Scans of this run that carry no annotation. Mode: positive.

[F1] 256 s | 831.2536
ProductMz;I(rel)
80.056;17.1
87.042;17.7
89.058;100.0
133.086;29.5
177.110;59.0
188.103;18.9
221.141;28.3
265.158;23.0
331.196;19.3
829.727;21.1

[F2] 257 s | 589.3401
ProductMz;I(rel)
80.054;20.0
89.058;76.8
102.066;31.2
124.080;47.5
133.085;100.0
146.092;35.1
155.098;24.8
168.106;18.0
177.110;61.9
221.136;20.8

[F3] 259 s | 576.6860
ProductMz;I(rel)
80.053;27.7
89.058;44.2
102.066;31.9
124.079;32.9
133.084;100.0
146.094;35.7
155.099;30.4
168.104;18.6
177.109;54.3
199.124;24.8

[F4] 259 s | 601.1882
ProductMz;I(rel)
80.053;21.8
87.042;21.6
89.058;94.1
102.066;43.8
124.079;39.6
133.084;100.0
146.092;42.1
155.096;27.7
168.105;30.0
177.109;63.8

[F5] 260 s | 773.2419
ProductMz;I(rel)
89.058;99.5
102.065;25.0
133.085;63.2
146.094;36.3
155.096;30.2
166.091;33.8
177.109;100.0
212.129;27.5
221.134;45.3
265.163;34.4

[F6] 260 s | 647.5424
ProductMz;I(rel)
89.057;59.1
102.066;21.8
124.078;31.2
133.085;100.0
144.075;24.4
177.109;42.2
188.100;23.7
210.116;19.2
221.132;28.7
232.125;24.4

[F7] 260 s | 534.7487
ProductMz;I(rel)
80.053;33.4
87.042;19.4
89.058;56.0
102.066;35.2
124.080;35.3
133.085;100.0
144.074;15.9
146.091;38.9
177.108;54.5
199.119;14.0

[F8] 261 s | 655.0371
ProductMz;I(rel)
80.052;18.9
89.058;72.4
102.067;16.2
133.083;100.0
144.073;21.7
146.092;30.2
155.097;22.4
166.087;30.0
177.109;56.3
188.101;19.7

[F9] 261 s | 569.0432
ProductMz;I(rel)
80.053;21.3
89.058;86.7
102.066;42.1
124.077;30.0
133.084;100.0
146.091;41.7
155.095;23.0
177.109;73.4
188.100;18.0
221.135;20.7

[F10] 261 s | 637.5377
ProductMz;I(rel)
80.053;18.4
87.043;16.9
89.057;77.0
102.065;33.0
124.078;33.3
133.084;100.0
146.091;42.5
177.110;52.0
199.122;29.0
221.134;35.1

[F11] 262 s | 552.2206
ProductMz;I(rel)
89.057;46.0
102.065;45.3
124.077;44.2
133.083;100.0
146.092;33.0
168.106;20.8
177.110;25.9
413.232;27.6
529.208;65.3
530.207;24.2

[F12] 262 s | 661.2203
ProductMz;I(rel)
80.052;19.5
89.058;70.4
102.066;39.6
124.078;48.2
133.083;100.0
146.091;34.0
166.087;24.9
177.108;67.8
199.122;25.0
221.133;26.0

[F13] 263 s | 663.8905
ProductMz;I(rel)
80.054;11.7
87.041;32.1
89.058;46.2
102.064;13.9
124.080;31.2
133.082;100.0
146.091;11.4
177.109;29.6
199.121;12.9
221.133;18.9

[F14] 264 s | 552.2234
ProductMz;I(rel)
89.056;27.1
177.106;31.1
395.214;23.1
413.235;30.6
431.235;35.1
493.178;22.4
511.207;27.6
529.207;100.0
530.214;27.8
552.223;19.9

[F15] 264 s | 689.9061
ProductMz;I(rel)
80.053;19.1
89.057;78.8
102.064;21.0
111.070;19.8
117.090;33.5
124.077;32.6
133.084;100.0
146.091;50.6
177.108;51.0
221.134;26.4

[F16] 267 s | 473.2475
ProductMz;I(rel)
163.144;10.7
221.152;10.1
247.177;13.4
357.272;100.0
358.272;33.8
361.117;10.7
367.296;10.4
375.300;12.5
435.261;12.5
444.224;16.2

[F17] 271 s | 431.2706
ProductMz;I(rel)
133.097;2.2
174.040;1.5
254.198;1.6
315.044;2.1
356.272;1.9
387.005;1.8
406.422;1.9
411.214;1.7
429.253;1.6
431.269;100.0

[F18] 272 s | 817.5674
ProductMz;I(rel)
245.151;4.7
337.244;4.5
355.257;100.0
356.260;26.2
373.267;56.2
374.269;15.6
391.277;4.1
799.559;5.0
817.569;17.3

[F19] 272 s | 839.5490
ProductMz;I(rel)
355.257;11.0
356.263;6.3
373.267;4.2
431.269;100.0
432.272;26.7
433.277;4.7
449.280;6.5
632.400;4.4
839.549;23.4

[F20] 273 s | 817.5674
ProductMz;I(rel)
245.149;4.6
337.245;4.5
355.257;100.0
356.261;30.7
373.267;68.1
374.271;18.8
391.275;6.6
799.554;6.1
800.563;4.9
817.566;23.4

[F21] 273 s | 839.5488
ProductMz;I(rel)
355.257;7.6
356.263;5.8
431.270;100.0
432.271;22.9
449.279;6.9
839.549;23.4

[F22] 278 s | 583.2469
ProductMz;I(rel)
89.060;15.6
199.121;11.1
297.116;26.5
298.122;18.5
347.934;10.2
421.204;10.7
482.274;11.4
514.542;10.4
565.243;10.0
583.247;100.0

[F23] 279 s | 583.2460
ProductMz;I(rel)
124.085;6.2
142.937;7.7
204.215;5.5
217.030;6.5
252.095;6.4
297.118;29.3
298.120;10.3
434.171;6.0
459.160;5.4
583.246;100.0

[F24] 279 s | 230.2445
ProductMz;I(rel)
93.070;10.9
149.074;4.7
150.990;6.7
155.962;5.6
165.996;6.7
167.028;5.9
185.090;6.1
212.092;5.6
214.115;7.5
230.243;100.0

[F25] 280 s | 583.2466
ProductMz;I(rel)
121.100;11.5
177.112;15.9
195.021;8.6
199.024;10.2
209.106;13.8
269.116;8.6
297.121;88.3
299.135;9.1
497.322;10.9
583.251;100.0

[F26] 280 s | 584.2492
ProductMz;I(rel)
133.077;12.6
209.102;11.5
225.107;15.3
285.105;12.6
297.119;100.0
299.132;11.3
525.354;13.4
526.962;9.9
565.226;9.7
584.244;62.2

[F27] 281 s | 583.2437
ProductMz;I(rel)
133.085;9.9
264.987;6.4
266.805;7.0
271.102;7.8
297.120;31.2
298.123;12.0
300.136;6.1
440.905;5.2
528.957;5.5
583.247;100.0

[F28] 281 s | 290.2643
ProductMz;I(rel)
85.063;6.4
98.985;6.7
111.041;7.3
118.084;7.0
124.084;7.8
242.246;25.1
243.250;6.7
267.049;7.3
272.037;11.7
290.263;100.0

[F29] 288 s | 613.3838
ProductMz;I(rel)
136.919;18.4
141.017;19.1
159.026;17.1
177.035;15.1
365.320;20.1
366.324;15.4
383.327;100.0
384.335;41.8
401.338;13.7
511.195;33.8

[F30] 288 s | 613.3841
ProductMz;I(rel)
141.016;20.7
365.324;13.7
366.332;8.0
383.275;8.2
383.326;100.0
384.330;33.6
401.334;24.8
402.342;8.0
559.361;14.6
577.366;13.7

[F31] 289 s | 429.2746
ProductMz;I(rel)
131.085;5.1
140.999;5.6
190.957;6.2
195.032;5.4
208.995;5.1
318.087;5.2
385.471;5.7
413.303;11.2
427.298;7.1
429.277;100.0

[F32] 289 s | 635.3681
ProductMz;I(rel)
117.996;10.9
135.122;11.8
254.140;10.9
288.025;11.8
346.147;17.4
354.010;10.6
457.329;10.9
459.338;62.9
497.463;11.2
635.370;100.0

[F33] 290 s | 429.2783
ProductMz;I(rel)
181.001;9.1
249.195;9.3
277.910;7.7
314.212;7.7
367.295;9.8
387.236;8.4
401.041;9.3
414.199;11.2
414.280;7.2
429.275;100.0

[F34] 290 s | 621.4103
ProductMz;I(rel)
245.935;6.6
247.929;7.0
267.935;6.3
393.961;6.0
413.972;5.7
455.982;5.9
475.986;6.6
477.987;5.9
540.000;15.6
621.409;100.0

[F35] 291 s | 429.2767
ProductMz;I(rel)
147.119;15.1
149.054;7.3
162.064;8.1
166.983;8.8
227.172;7.8
283.091;7.1
353.199;8.1
384.782;8.1
413.291;22.7
429.278;100.0

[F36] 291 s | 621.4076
ProductMz;I(rel)
245.931;5.8
246.918;4.0
247.931;6.4
331.951;4.3
393.964;5.3
413.967;5.7
475.983;4.7
477.980;5.3
540.001;16.9
621.408;100.0

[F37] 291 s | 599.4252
ProductMz;I(rel)
117.089;100.0
175.130;43.4
233.170;42.5
278.158;9.0
291.209;14.3
309.224;9.6
341.300;19.2
350.265;8.8
514.145;7.9
599.426;9.2

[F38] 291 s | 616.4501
ProductMz;I(rel)
175.131;74.1
289.943;54.3
329.954;54.3
366.316;44.8
373.951;47.4
383.324;100.0
384.318;44.8
475.983;51.7
540.000;50.9
599.427;59.5

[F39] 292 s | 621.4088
ProductMz;I(rel)
245.932;4.5
247.932;7.4
289.944;4.5
311.944;4.6
331.947;5.3
455.975;5.2
475.988;5.1
540.000;12.2
558.008;6.5
621.409;100.0

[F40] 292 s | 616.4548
ProductMz;I(rel)
172.936;70.6
212.907;61.8
245.932;85.3
247.944;55.9
351.963;60.8
383.322;100.0
393.963;80.4
395.233;62.7
599.425;63.7
616.447;97.1

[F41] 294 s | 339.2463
ProductMz;I(rel)
151.079;1.0
164.142;1.9
269.129;1.1
282.923;1.1
320.677;1.2
323.176;1.1
337.097;23.3
339.244;100.0

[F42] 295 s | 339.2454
ProductMz;I(rel)
97.100;0.7
103.070;0.6
115.073;0.6
132.105;0.7
136.011;0.6
165.087;0.7
232.129;0.6
337.101;11.3
337.201;0.8
339.244;100.0

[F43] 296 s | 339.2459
ProductMz;I(rel)
93.071;1.5
194.047;1.4
238.060;1.1
280.011;1.2
316.178;1.1
320.079;1.2
335.067;1.6
337.099;24.3
337.303;1.3
339.246;100.0

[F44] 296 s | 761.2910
ProductMz;I(rel)
232.036;8.6
241.127;9.4
299.138;32.8
300.145;9.4
475.164;100.0
476.174;26.0
564.021;10.7
583.230;15.5
759.254;14.6
761.286;12.1

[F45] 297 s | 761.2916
ProductMz;I(rel)
241.133;9.1
272.145;11.7
297.124;12.8
299.133;79.6
300.137;24.6
475.161;100.0
476.168;36.3
583.238;10.4
585.267;13.0
761.298;27.2

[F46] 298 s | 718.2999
ProductMz;I(rel)
299.139;100.0
300.139;25.9
328.093;9.9
424.144;9.3
431.176;20.2
432.184;12.3
438.009;9.0
439.525;10.8
585.272;14.5
636.809;9.3

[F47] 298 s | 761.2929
ProductMz;I(rel)
271.138;11.0
299.134;84.5
465.179;9.4
475.165;100.0
476.169;50.4
486.179;11.6
577.686;9.6
583.251;27.4
759.280;9.4
761.300;22.1

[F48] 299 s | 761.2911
ProductMz;I(rel)
241.130;23.8
299.133;100.0
300.141;21.5
475.104;9.4
475.164;88.1
476.170;27.5
583.244;16.0
585.254;9.2
586.276;10.3
759.267;16.7

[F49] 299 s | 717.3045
ProductMz;I(rel)
230.990;7.9
235.110;8.7
299.090;9.8
299.136;100.0
300.142;18.5
314.138;9.0
431.176;22.8
568.450;9.0
585.250;9.6
664.079;8.1

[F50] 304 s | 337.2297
ProductMz;I(rel)
171.060;34.2
206.125;35.5
223.116;32.9
233.100;39.5
266.176;40.8
296.002;32.9
305.060;40.8
313.852;34.2
317.229;42.1
337.228;100.0

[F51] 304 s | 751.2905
ProductMz;I(rel)
199.127;10.5
320.175;8.2
437.188;100.0
438.199;25.1
607.053;8.2
665.451;9.5
674.031;11.8
688.038;8.2
726.117;7.9
749.354;10.5

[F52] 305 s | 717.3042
ProductMz;I(rel)
260.069;13.3
279.975;8.6
299.137;100.0
300.140;33.3
301.140;10.0
341.893;10.7
431.169;28.1
432.177;13.6
585.260;22.9
587.268;11.4

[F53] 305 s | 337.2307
ProductMz;I(rel)
85.027;33.3
97.027;27.1
177.018;39.6
181.079;27.1
189.142;58.3
226.006;28.1
269.124;36.5
277.155;33.3
331.229;42.7
337.230;100.0

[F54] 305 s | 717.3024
ProductMz;I(rel)
161.056;5.9
271.143;8.4
299.137;100.0
300.140;18.4
431.174;27.7
432.173;9.8
450.920;6.1
585.275;26.2
586.268;13.0
669.286;5.8

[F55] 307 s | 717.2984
ProductMz;I(rel)
133.061;8.5
242.142;17.0
267.090;8.5
299.136;100.0
300.134;22.3
314.790;8.5
367.183;11.2
431.180;13.0
585.249;22.3
687.051;9.8

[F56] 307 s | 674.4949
ProductMz;I(rel)
141.065;41.4
183.079;50.0
242.936;50.0
511.969;42.8
557.256;54.3
590.861;50.0
593.041;45.7
617.285;48.6
632.443;42.8
674.503;100.0

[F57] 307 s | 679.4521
ProductMz;I(rel)
432.016;1.9
458.405;1.8
542.420;1.8
558.848;2.4
607.201;1.6
617.994;1.7
629.079;1.6
648.239;1.8
677.436;1.7
679.451;100.0

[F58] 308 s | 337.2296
ProductMz;I(rel)
117.996;9.5
118.986;9.1
160.119;10.7
181.015;9.8
241.100;8.8
297.068;13.2
313.791;8.8
333.200;12.3
335.212;17.4
337.233;100.0

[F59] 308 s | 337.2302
ProductMz;I(rel)
85.033;4.5
189.123;3.5
205.914;3.2
261.897;3.3
294.943;3.8
310.166;3.7
319.219;6.8
330.916;5.8
335.143;4.5
337.229;100.0

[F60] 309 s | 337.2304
ProductMz;I(rel)
203.062;4.8
207.018;4.6
277.172;4.6
296.183;4.3
298.164;4.8
314.215;6.0
320.160;4.9
322.162;5.3
335.228;6.1
337.229;100.0

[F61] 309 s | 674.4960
ProductMz;I(rel)
131.069;79.2
253.131;24.2
369.172;30.0
429.110;25.8
491.085;23.3
585.454;23.3
603.358;22.5
642.527;26.7
657.488;38.3
674.497;100.0

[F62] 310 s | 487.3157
ProductMz;I(rel)
156.075;9.9
162.109;12.5
185.097;8.4
293.092;12.5
357.027;9.9
429.208;10.2
449.248;10.9
465.226;9.4
484.294;8.6
487.319;100.0

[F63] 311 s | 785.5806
ProductMz;I(rel)
161.129;5.8
357.275;100.0
358.279;26.8
375.285;11.5

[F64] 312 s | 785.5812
ProductMz;I(rel)
161.128;8.6
193.121;8.9
215.179;7.1
257.221;7.1
309.117;9.3
339.263;7.1
357.273;100.0
358.280;33.6
359.282;7.8
375.285;19.5

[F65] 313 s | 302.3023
ProductMz;I(rel)
106.083;9.5
113.136;8.6
123.034;8.3
164.963;8.3
225.077;8.9
251.026;9.8
273.128;9.8
280.916;8.9
284.294;11.6
302.300;100.0

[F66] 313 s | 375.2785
ProductMz;I(rel)
133.100;14.1
159.118;7.1
161.129;20.3
162.135;6.9
175.148;9.4
187.134;8.2
189.159;7.9
357.274;100.0
358.272;20.5
373.252;7.6

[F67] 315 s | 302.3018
ProductMz;I(rel)
123.014;6.3
128.968;7.1
151.106;7.1
161.008;6.8
177.004;9.0
178.093;7.9
259.153;6.8
260.091;7.6
284.281;11.2
302.302;100.0

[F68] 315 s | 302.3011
ProductMz;I(rel)
80.950;7.5
84.958;7.9
106.085;12.0
154.945;10.3
248.120;8.6
260.974;8.2
270.174;10.3
272.012;7.9
284.289;8.2
302.298;100.0

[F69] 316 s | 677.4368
ProductMz;I(rel)
97.985;10.0
133.085;14.7
346.060;9.4
433.114;9.1
475.879;8.8
513.181;8.8
538.502;12.2
581.893;9.4
622.827;10.0
677.444;100.0

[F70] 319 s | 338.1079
ProductMz;I(rel)
96.870;75.5
107.086;62.2
123.082;68.9
156.988;75.5
189.010;71.1
211.075;77.8
218.023;100.0
247.208;60.0
313.203;60.0
333.316;86.7

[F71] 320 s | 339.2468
ProductMz;I(rel)
85.031;7.0
121.103;7.0
125.029;6.7
141.088;5.3
148.038;5.3
273.171;6.3
321.180;5.7
323.083;6.1
337.100;100.0
339.249;20.2

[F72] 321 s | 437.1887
ProductMz;I(rel)
241.034;8.4
253.027;9.3
305.115;10.5
319.188;8.7
321.200;9.0
338.955;8.7
385.989;9.3
400.335;9.9
419.080;10.2
437.190;100.0

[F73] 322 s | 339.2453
ProductMz;I(rel)
120.953;4.4
192.871;6.1
254.863;6.3
291.071;4.8
320.671;5.3
323.226;5.9
329.171;5.7
337.052;10.1
337.101;100.0
339.246;9.0

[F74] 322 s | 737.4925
ProductMz;I(rel)
122.086;5.2
250.162;4.9
428.957;4.3
532.898;4.3
613.996;6.1
615.269;4.3
634.648;4.7
717.177;5.0
735.396;5.8
737.490;100.0

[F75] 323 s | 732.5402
ProductMz;I(rel)
117.091;63.4
190.996;65.9
326.040;78.0
389.051;68.3
405.169;63.4
471.924;65.9
570.375;63.4
573.744;80.5
622.992;75.6
675.951;100.0

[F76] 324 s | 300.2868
ProductMz;I(rel)
93.067;7.0
129.063;7.0
137.138;7.6
203.031;10.0
252.262;7.8
264.265;9.8
271.083;8.7
282.278;100.0
283.282;9.8
284.287;9.6

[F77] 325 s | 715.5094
ProductMz;I(rel)
99.081;13.9
117.090;78.5
175.129;100.0
176.133;16.4
207.972;10.8
209.046;11.3
233.173;30.9
291.209;40.8
407.298;11.0
715.504;46.2

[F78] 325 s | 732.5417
ProductMz;I(rel)
117.092;44.1
166.058;23.7
175.128;29.7
234.133;28.8
312.918;27.1
329.184;25.4
558.835;26.3
715.520;45.8
729.950;38.1
732.533;100.0

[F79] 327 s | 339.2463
ProductMz;I(rel)
156.135;4.8
163.124;5.6
209.097;4.5
231.050;4.7
260.119;4.3
292.953;4.3
309.154;4.3
329.842;4.7
337.101;100.0
339.247;33.2

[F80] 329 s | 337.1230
ProductMz;I(rel)
94.042;78.3
99.976;58.7
136.920;52.2
142.014;69.6
150.898;100.0
161.084;45.6
195.129;56.5
298.141;63.0
299.112;60.8
335.209;100.0

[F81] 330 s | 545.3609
ProductMz;I(rel)
162.111;9.4
200.916;10.4
215.024;9.4
254.015;10.4
434.143;9.7
461.259;12.0
510.058;10.7
532.968;16.5
543.339;10.0
545.358;100.0

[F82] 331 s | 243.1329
ProductMz;I(rel)
80.946;9.8
85.027;8.3
113.060;8.6
128.982;9.5
161.101;9.2
187.777;8.6
198.006;8.6
210.152;8.6
219.126;9.8
243.133;100.0

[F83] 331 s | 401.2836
ProductMz;I(rel)
88.036;6.1
133.058;13.1
192.889;5.9
207.073;6.1
303.069;7.0
343.220;5.7
369.001;7.8
380.014;6.1
390.678;6.1
401.282;100.0

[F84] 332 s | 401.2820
ProductMz;I(rel)
85.027;5.4
163.056;5.0
224.956;5.6
271.135;5.6
274.929;4.8
350.372;5.0
355.898;7.8
363.220;4.6
399.304;16.7
401.285;100.0

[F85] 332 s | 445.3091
ProductMz;I(rel)
100.112;6.7
157.104;7.3
244.958;11.6
249.190;6.2
254.168;7.6
276.078;8.6
382.916;6.5
389.062;7.6
414.263;15.1
445.311;100.0

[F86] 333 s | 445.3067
ProductMz;I(rel)
128.994;9.7
152.108;6.7
177.085;7.0
289.850;7.5
290.995;6.7
328.175;7.3
341.113;6.5
355.084;6.7
443.303;12.4
445.311;100.0

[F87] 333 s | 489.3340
ProductMz;I(rel)
148.003;8.9
269.205;11.0
281.017;8.9
302.196;8.6
383.163;8.6
419.167;12.0
437.180;11.0
442.191;11.0
486.297;10.7
489.335;100.0

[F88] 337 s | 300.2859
ProductMz;I(rel)
95.084;8.9
137.042;5.4
211.210;7.0
252.260;6.1
254.284;8.7
264.262;15.2
282.276;100.0
283.274;16.1
284.296;16.6
300.284;6.5

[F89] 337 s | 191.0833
ProductMz;I(rel)
77.037;7.4
106.067;5.7
134.998;10.8
162.996;7.4
169.035;6.8
169.990;6.8
180.042;7.1
187.959;9.4
189.072;14.2
191.081;100.0

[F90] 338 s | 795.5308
ProductMz;I(rel)
112.996;4.7
206.065;5.3
227.211;5.9
262.832;5.1
284.996;5.9
302.967;4.7
439.170;5.3
723.611;5.9
732.977;5.0
795.539;100.0

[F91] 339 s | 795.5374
ProductMz;I(rel)
169.035;2.7
274.837;2.7
298.051;2.5
385.866;3.1
657.094;2.7
667.008;2.6
743.910;3.2
766.875;3.1
775.753;2.9
795.539;100.0

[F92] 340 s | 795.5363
ProductMz;I(rel)
267.278;1.3
275.104;1.6
293.206;1.2
504.277;1.5
527.273;1.5
652.925;2.0
744.256;1.5
791.579;1.6
792.383;1.5
795.536;100.0

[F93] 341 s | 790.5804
ProductMz;I(rel)
117.090;50.0
118.997;53.9
175.123;100.0
176.135;61.5
184.068;61.5
232.952;50.0
396.247;67.3
705.997;55.8
773.565;57.7
788.257;61.5

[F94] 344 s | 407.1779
ProductMz;I(rel)
162.914;8.3
204.886;8.9
211.060;9.2
213.128;7.4
232.925;8.6
309.143;8.9
351.994;9.2
368.001;9.5
381.199;8.9
407.183;100.0

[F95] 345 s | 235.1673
ProductMz;I(rel)
123.041;4.7
134.917;5.1
153.076;4.0
164.891;5.1
175.997;4.9
177.101;4.3
179.098;11.2
202.097;3.8
214.114;4.7
235.166;100.0

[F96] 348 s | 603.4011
ProductMz;I(rel)
110.065;9.5
188.091;10.1
231.983;9.8
243.023;11.5
341.300;56.4
348.028;11.8
381.111;10.8
421.263;14.5
474.122;11.5
603.396;100.0

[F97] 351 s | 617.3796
ProductMz;I(rel)
245.933;52.5
246.916;33.2
254.923;30.9
267.935;37.7
289.940;34.5
393.965;48.4
477.981;30.1
540.002;100.0
558.024;30.9
617.374;93.7

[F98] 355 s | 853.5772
ProductMz;I(rel)
184.082;3.8
318.086;3.8
337.208;6.5
429.282;4.0
506.344;4.0
523.276;3.7
793.768;3.8
796.389;3.7
847.078;4.7
853.582;100.0

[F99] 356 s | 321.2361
ProductMz;I(rel)
83.090;7.5
120.052;5.9
187.007;5.4
229.072;8.8
254.150;5.7
276.016;5.4
305.156;11.5
308.021;5.4
319.219;8.8
321.238;100.0

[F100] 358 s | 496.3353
ProductMz;I(rel)
104.106;5.7
184.072;100.0
185.076;4.7
496.334;31.7

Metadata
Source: Homo sapiens
Instrument: impact
Study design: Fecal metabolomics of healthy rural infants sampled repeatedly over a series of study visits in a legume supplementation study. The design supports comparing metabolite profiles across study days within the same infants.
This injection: clinical group: healthy; time: day 2; material: feces; extract: ethanol-water (9:1); method: C18 reverse phase, ESI positive, Maxis Impact HD
Title: Malawi Legume Study
Accession: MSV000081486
